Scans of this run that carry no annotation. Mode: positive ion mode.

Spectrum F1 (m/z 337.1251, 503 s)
105.070 (49), 106.063 (51), 123.116 (56), 134.096 (100), 267.150 (49), 279.272 (51), 299.202 (54), 335.125 (51), 335.188 (41), 335.226 (41)

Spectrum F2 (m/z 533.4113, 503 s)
95.083 (75), 96.920 (72), 111.084 (75), 112.089 (75), 113.088 (69), 141.116 (78), 143.067 (78), 143.103 (72), 160.110 (72), 179.081 (69), 252.870 (72), 318.099 (78), 334.191 (78), 341.297 (100)

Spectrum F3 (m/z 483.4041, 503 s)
133.085 (16), 141.112 (7), 243.152 (7), 348.719 (8), 351.206 (18), 474.862 (100), 475.366 (64), 475.870 (36), 476.391 (9), 477.340 (77), 477.843 (32), 478.846 (10), 481.262 (13), 481.366 (10)

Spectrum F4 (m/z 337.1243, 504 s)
97.099 (45), 121.108 (51), 125.133 (100), 128.118 (47), 149.129 (78), 181.153 (51), 184.173 (47), 197.236 (53), 233.230 (45), 237.229 (67), 254.247 (42), 294.018 (45), 303.299 (55), 321.316 (91)

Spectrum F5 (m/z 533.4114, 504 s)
112.084 (100), 120.064 (72), 219.127 (72), 289.163 (72), 326.322 (72), 344.275 (83), 355.247 (79), 355.311 (72), 369.347 (72), 379.162 (90), 476.858 (79), 516.280 (83), 516.488 (83), 531.380 (90)

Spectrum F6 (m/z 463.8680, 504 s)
177.113 (9), 319.200 (13), 329.189 (15), 329.688 (16), 437.225 (13), 452.848 (20), 453.353 (26), 453.848 (23), 454.359 (9), 455.327 (100), 455.830 (39), 456.335 (30), 461.359 (22), 461.867 (15)

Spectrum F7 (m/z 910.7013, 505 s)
107.966 (19), 116.980 (25), 131.074 (23), 211.160 (22), 377.206 (19), 407.207 (20), 425.276 (24), 818.625 (22), 905.943 (21), 906.701 (100), 907.631 (36), 907.706 (68), 908.637 (25), 908.704 (35)

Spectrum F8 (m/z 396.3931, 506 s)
106.073 (22), 111.116 (27), 133.102 (22), 145.102 (96), 147.118 (38), 157.104 (23), 159.116 (46), 160.120 (27), 173.134 (22), 241.195 (37), 255.210 (31), 275.272 (28), 393.301 (30), 394.299 (100)

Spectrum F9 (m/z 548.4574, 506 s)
115.111 (16), 173.156 (37), 261.205 (12), 269.724 (15), 272.700 (17), 328.264 (14), 367.338 (21), 539.913 (100), 540.416 (57), 540.912 (60), 541.420 (17), 542.388 (17), 542.899 (18), 543.391 (17)

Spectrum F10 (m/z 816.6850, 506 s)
133.086 (18), 177.114 (21), 199.168 (17), 227.198 (33), 244.185 (15), 413.267 (16), 429.240 (100), 430.241 (33), 547.344 (18), 783.945 (16), 799.615 (56), 800.612 (39), 801.615 (22), 814.607 (17)

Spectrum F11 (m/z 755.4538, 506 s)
97.096 (4), 157.125 (6), 173.150 (10), 199.175 (5), 227.199 (8), 233.165 (5), 265.136 (5), 365.137 (100), 366.140 (26), 367.313 (6), 414.845 (4), 719.488 (4), 752.068 (6), 752.584 (4)

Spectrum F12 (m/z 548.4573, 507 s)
115.114 (14), 117.091 (10), 173.153 (37), 231.194 (15), 233.177 (11), 298.743 (13), 299.240 (8), 327.763 (9), 539.914 (100), 540.415 (72), 540.916 (24), 541.420 (15), 542.393 (17), 542.895 (17)

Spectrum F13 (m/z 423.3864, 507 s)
107.085 (18), 121.100 (24), 133.102 (24), 137.132 (15), 147.113 (21), 149.129 (21), 203.143 (19), 217.195 (17), 219.174 (50), 259.243 (20), 271.242 (17), 327.267 (100), 328.271 (34), 339.270 (34)

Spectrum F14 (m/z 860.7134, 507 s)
117.089 (31), 133.083 (23), 159.113 (22), 177.117 (25), 226.944 (24), 227.166 (22), 247.014 (22), 298.140 (22), 311.229 (22), 471.217 (25), 537.495 (25), 843.643 (100), 844.645 (35), 858.571 (25)

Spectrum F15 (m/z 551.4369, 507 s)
115.113 (20), 173.154 (37), 174.155 (16), 231.195 (17), 298.742 (28), 539.912 (100), 540.413 (79), 540.914 (42), 542.393 (32), 542.892 (17), 548.428 (79), 548.926 (96), 549.428 (38), 549.928 (21)

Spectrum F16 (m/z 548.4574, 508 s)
115.111 (7), 117.091 (9), 173.154 (31), 214.156 (9), 231.195 (17), 233.176 (7), 269.719 (13), 272.196 (8), 298.740 (7), 539.914 (100), 540.414 (45), 540.917 (19), 542.390 (24), 542.892 (16)

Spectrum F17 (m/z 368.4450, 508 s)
132.006 (15), 147.070 (16), 184.890 (17), 231.154 (14), 317.245 (14), 349.345 (16), 366.140 (100)

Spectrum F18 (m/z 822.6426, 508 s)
135.087 (46), 147.119 (50), 157.123 (48), 177.115 (50), 214.158 (46), 365.138 (83), 429.241 (96), 431.240 (71), 450.835 (46), 777.811 (48), 811.554 (50), 818.645 (100), 819.648 (67), 820.558 (77)

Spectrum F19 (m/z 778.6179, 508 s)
129.069 (27), 203.168 (25), 243.173 (25), 255.230 (30), 270.220 (39), 337.088 (33), 339.090 (25), 413.268 (27), 646.403 (29), 757.587 (28), 758.605 (33), 774.626 (75), 775.624 (100), 776.609 (25)

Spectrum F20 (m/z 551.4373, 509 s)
115.112 (30), 173.153 (62), 231.194 (35), 243.176 (26), 269.720 (25), 301.219 (23), 539.913 (86), 540.415 (100), 540.915 (51), 542.389 (60), 542.890 (51), 548.426 (99), 548.928 (95), 549.431 (56)

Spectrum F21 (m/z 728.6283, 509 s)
133.087 (13), 177.109 (12), 221.138 (8), 241.082 (8), 265.171 (16), 337.103 (43), 341.349 (7), 365.142 (11), 385.365 (8), 397.237 (10), 711.564 (100), 712.567 (39), 713.568 (30), 726.573 (8)

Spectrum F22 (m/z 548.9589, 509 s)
115.112 (22), 117.090 (8), 173.153 (32), 231.195 (10), 233.173 (11), 241.196 (7), 269.718 (14), 298.740 (13), 327.761 (7), 539.914 (100), 540.415 (60), 540.916 (16), 542.391 (31), 542.895 (24)

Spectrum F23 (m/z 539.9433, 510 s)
115.112 (78), 117.090 (26), 173.153 (100), 175.131 (49), 193.147 (27), 214.157 (23), 231.194 (62), 233.175 (50), 243.174 (22), 269.719 (49), 270.225 (28), 298.740 (54), 327.759 (28), 347.281 (30)

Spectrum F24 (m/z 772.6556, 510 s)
139.072 (13), 167.177 (12), 208.916 (12), 217.148 (12), 227.200 (52), 235.158 (12), 299.240 (14), 309.275 (16), 341.343 (19), 365.130 (18), 425.210 (13), 755.588 (42), 756.593 (27), 770.597 (100)

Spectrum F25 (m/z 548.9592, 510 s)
115.112 (17), 117.091 (18), 173.153 (30), 231.196 (15), 233.174 (12), 269.719 (23), 272.195 (10), 298.738 (12), 327.762 (8), 539.914 (100), 540.414 (60), 540.917 (25), 542.389 (31), 542.893 (18)

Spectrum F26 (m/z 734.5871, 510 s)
133.091 (31), 290.724 (31), 365.134 (44), 377.229 (34), 520.330 (36), 548.333 (31), 549.345 (32), 577.336 (56), 593.328 (52), 730.591 (100), 731.479 (55), 731.546 (32), 731.600 (77), 732.487 (34)

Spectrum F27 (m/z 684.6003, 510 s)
93.072 (9), 133.083 (22), 135.124 (8), 177.112 (20), 215.162 (9), 253.292 (8), 341.339 (10), 385.369 (9), 386.369 (12), 397.250 (10), 415.256 (11), 667.534 (100), 668.543 (22), 669.546 (18)

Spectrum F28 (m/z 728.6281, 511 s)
133.086 (34), 177.115 (8), 253.289 (9), 309.188 (12), 337.104 (24), 338.105 (9), 341.345 (9), 353.212 (9), 385.374 (8), 453.247 (14), 459.275 (11), 711.561 (100), 712.564 (32), 713.570 (9)

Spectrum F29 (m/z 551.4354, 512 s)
115.112 (31), 173.153 (60), 214.154 (16), 231.197 (21), 272.196 (16), 539.913 (70), 540.415 (59), 540.916 (27), 542.390 (56), 542.893 (34), 548.426 (84), 548.927 (100), 549.429 (36), 549.895 (17)

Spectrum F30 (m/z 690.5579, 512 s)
95.085 (46), 177.109 (54), 229.121 (48), 264.195 (46), 302.222 (43), 571.422 (59), 611.711 (43), 668.486 (44), 669.538 (44), 686.572 (85), 687.567 (100), 688.468 (66), 688.565 (64), 688.983 (54)

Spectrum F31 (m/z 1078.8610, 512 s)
105.068 (50), 115.112 (63), 130.049 (43), 173.152 (89), 174.161 (50), 236.972 (46), 269.727 (48), 273.163 (54), 308.269 (50), 528.343 (46), 536.868 (43), 818.565 (50), 1061.760 (50), 1062.780 (100)

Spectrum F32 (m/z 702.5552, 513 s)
157.087 (12), 199.128 (12), 213.109 (47), 227.126 (13), 313.267 (13), 365.135 (21), 383.204 (61), 401.215 (100), 402.218 (28), 497.387 (40), 511.396 (17), 667.473 (60), 668.477 (15), 700.514 (13)

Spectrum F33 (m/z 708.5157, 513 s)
154.082 (27), 210.104 (25), 215.175 (26), 298.720 (26), 365.137 (100), 366.137 (59), 402.949 (26), 502.719 (27), 554.891 (27), 621.372 (27), 705.469 (34), 705.521 (27), 706.131 (27), 706.488 (41)

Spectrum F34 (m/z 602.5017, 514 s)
175.134 (42), 206.140 (42), 235.176 (39), 302.841 (40), 309.279 (49), 328.194 (39), 365.142 (51), 454.358 (55), 582.490 (40), 583.495 (49), 584.461 (39), 599.441 (52), 599.513 (87), 600.453 (100)

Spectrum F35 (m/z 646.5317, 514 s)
113.061 (84), 141.110 (94), 157.128 (69), 166.128 (75), 200.170 (72), 209.111 (78), 308.818 (75), 315.866 (87), 447.296 (75), 488.318 (72), 625.468 (72), 626.529 (94), 643.304 (84), 643.559 (100)

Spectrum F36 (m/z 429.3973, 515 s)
91.054 (40), 95.083 (46), 110.106 (33), 159.115 (37), 177.168 (43), 179.145 (40), 181.113 (38), 205.157 (33), 279.003 (40), 393.357 (33), 411.362 (100), 412.357 (64), 427.292 (71), 427.341 (48)

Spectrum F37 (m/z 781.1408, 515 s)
115.112 (63), 117.091 (76), 159.133 (43), 173.153 (100), 231.195 (48), 233.180 (38), 251.178 (30), 337.100 (33), 338.105 (51), 689.811 (29), 772.069 (34), 773.100 (29), 778.600 (39), 778.837 (27)

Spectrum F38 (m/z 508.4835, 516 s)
116.080 (5), 133.085 (8), 175.136 (4), 177.113 (9), 195.120 (6), 239.151 (26), 311.287 (4), 341.339 (7), 491.431 (100), 492.434 (34), 493.441 (9)

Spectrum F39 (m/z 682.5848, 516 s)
171.138 (28), 173.146 (20), 191.179 (19), 219.121 (26), 227.199 (100), 228.205 (29), 337.107 (55), 365.135 (72), 411.362 (24), 646.495 (21), 664.529 (18), 679.462 (28), 680.459 (24), 680.529 (34)

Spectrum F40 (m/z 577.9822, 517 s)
115.112 (52), 117.088 (20), 133.083 (24), 159.135 (24), 177.112 (17), 207.029 (15), 330.241 (16), 423.830 (15), 568.931 (100), 569.435 (43), 569.932 (48), 571.408 (47), 575.422 (20), 576.421 (21)

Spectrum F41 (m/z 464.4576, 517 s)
133.085 (18), 139.145 (5), 177.114 (9), 178.092 (5), 191.108 (5), 195.123 (30), 196.135 (6), 311.288 (6), 312.303 (5), 341.341 (7), 421.353 (6), 447.405 (100), 448.405 (35), 462.356 (7)

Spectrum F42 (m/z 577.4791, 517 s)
115.111 (14), 117.091 (20), 173.153 (53), 187.129 (20), 269.719 (17), 290.240 (16), 299.741 (18), 568.933 (100), 569.434 (69), 569.938 (40), 570.427 (13), 571.411 (56), 571.904 (18), 575.492 (16)

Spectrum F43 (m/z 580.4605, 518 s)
117.090 (10), 173.152 (24), 231.196 (11), 269.724 (11), 298.742 (14), 568.931 (43), 569.435 (36), 569.941 (20), 570.444 (12), 571.413 (33), 571.910 (19), 577.446 (82), 577.951 (100), 578.452 (36)

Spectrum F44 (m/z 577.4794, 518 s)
115.111 (16), 117.091 (16), 173.153 (52), 231.194 (13), 269.719 (11), 298.740 (15), 568.933 (100), 569.436 (72), 569.937 (26), 570.437 (15), 570.938 (9), 571.408 (21), 571.914 (19), 572.414 (9)

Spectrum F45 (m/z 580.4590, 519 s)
115.112 (16), 117.090 (13), 173.154 (30), 175.132 (15), 233.175 (15), 568.934 (53), 569.435 (40), 569.939 (16), 571.412 (24), 571.915 (22), 577.447 (69), 577.951 (100), 578.449 (45), 578.948 (22)

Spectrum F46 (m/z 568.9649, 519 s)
115.111 (61), 173.154 (96), 214.153 (35), 231.196 (100), 232.197 (35), 233.175 (57), 269.719 (74), 270.221 (43), 272.197 (40), 289.237 (40), 298.739 (62), 327.763 (49), 383.309 (31), 405.316 (39)

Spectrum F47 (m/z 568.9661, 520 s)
115.111 (51), 117.091 (30), 173.153 (100), 175.130 (34), 214.158 (25), 231.195 (52), 233.174 (26), 269.721 (47), 270.222 (36), 272.699 (22), 289.239 (22), 291.216 (19), 298.739 (46), 347.280 (38)

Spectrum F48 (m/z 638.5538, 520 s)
157.130 (16), 157.167 (14), 160.976 (14), 171.136 (100), 172.141 (13), 227.203 (75), 246.059 (13), 288.187 (14), 303.212 (18), 307.746 (17), 332.195 (14), 369.243 (14), 635.407 (14), 636.470 (30)

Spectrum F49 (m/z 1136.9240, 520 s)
117.089 (100), 134.086 (64), 173.154 (44), 228.201 (53), 231.201 (78), 232.196 (42), 308.182 (56), 348.282 (56), 545.763 (53), 582.395 (61), 622.740 (58), 678.112 (61), 1106.190 (53), 1119.834 (78)

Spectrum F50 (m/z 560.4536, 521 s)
115.112 (35), 117.089 (23), 173.153 (100), 174.157 (19), 175.134 (56), 176.136 (20), 203.165 (15), 231.197 (49), 233.176 (44), 289.244 (15), 291.215 (41), 349.264 (22), 407.293 (25), 557.440 (27)

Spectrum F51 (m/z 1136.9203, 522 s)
115.111 (100), 117.090 (68), 173.152 (84), 231.194 (86), 305.223 (76), 309.265 (59), 333.243 (59), 377.148 (57), 391.258 (59), 561.358 (73), 691.222 (57), 1119.830 (100), 1122.497 (54), 1134.789 (84)

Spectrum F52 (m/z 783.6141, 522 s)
115.113 (10), 117.092 (14), 173.153 (15), 174.155 (5), 175.133 (6), 227.198 (5), 231.195 (8), 255.229 (5), 365.134 (19), 772.585 (5), 780.594 (89), 781.096 (100), 781.596 (54), 782.096 (34)

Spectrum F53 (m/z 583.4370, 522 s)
173.154 (15), 185.135 (6), 214.154 (7), 231.197 (6), 243.177 (6), 293.210 (6), 571.412 (9), 571.911 (14), 572.415 (7), 579.925 (62), 580.427 (100), 580.930 (63), 581.427 (23), 581.932 (8)

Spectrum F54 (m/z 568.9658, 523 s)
115.111 (28), 117.091 (15), 173.154 (100), 175.133 (19), 214.155 (15), 231.194 (41), 233.175 (19), 241.201 (22), 243.176 (23), 269.718 (48), 270.221 (19), 291.215 (15), 298.741 (23), 552.494 (31)

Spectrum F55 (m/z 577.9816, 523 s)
115.112 (36), 117.091 (18), 173.154 (55), 175.132 (13), 231.195 (20), 233.174 (19), 269.720 (24), 298.741 (16), 568.934 (100), 569.436 (80), 569.938 (37), 570.439 (17), 571.411 (39), 571.914 (24)

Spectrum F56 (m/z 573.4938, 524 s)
115.112 (53), 117.091 (30), 173.154 (100), 175.132 (20), 185.134 (16), 214.155 (27), 231.196 (43), 233.176 (26), 269.720 (15), 289.235 (20), 347.276 (26), 405.316 (16), 568.926 (16), 571.455 (18)

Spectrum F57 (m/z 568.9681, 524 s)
115.111 (44), 117.092 (30), 173.153 (100), 174.156 (32), 175.130 (24), 231.196 (36), 233.173 (17), 241.198 (25), 269.718 (42), 289.236 (44), 298.738 (18), 302.201 (19), 327.760 (24), 414.823 (17)

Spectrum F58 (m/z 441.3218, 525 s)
91.058 (24), 137.056 (25), 159.020 (25), 175.014 (100), 205.191 (25), 267.274 (34), 283.230 (25), 315.156 (52), 316.170 (25), 317.182 (25), 389.714 (26), 396.803 (27), 424.451 (26), 439.493 (31)

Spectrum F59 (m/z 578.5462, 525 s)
115.111 (51), 117.091 (26), 173.154 (100), 175.131 (24), 185.135 (33), 227.199 (20), 231.194 (60), 233.175 (48), 243.176 (32), 269.718 (26), 289.238 (30), 291.216 (24), 429.293 (19), 560.500 (51)

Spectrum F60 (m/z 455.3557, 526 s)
114.984 (7), 123.942 (6), 141.115 (14), 156.998 (7), 173.032 (15), 175.015 (100), 176.018 (17), 239.149 (8), 301.293 (7), 315.168 (8), 413.185 (9), 435.297 (7), 451.536 (7), 453.325 (11)

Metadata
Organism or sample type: Homo sapiens
Instrument: maXis
Material: skin swab
Project: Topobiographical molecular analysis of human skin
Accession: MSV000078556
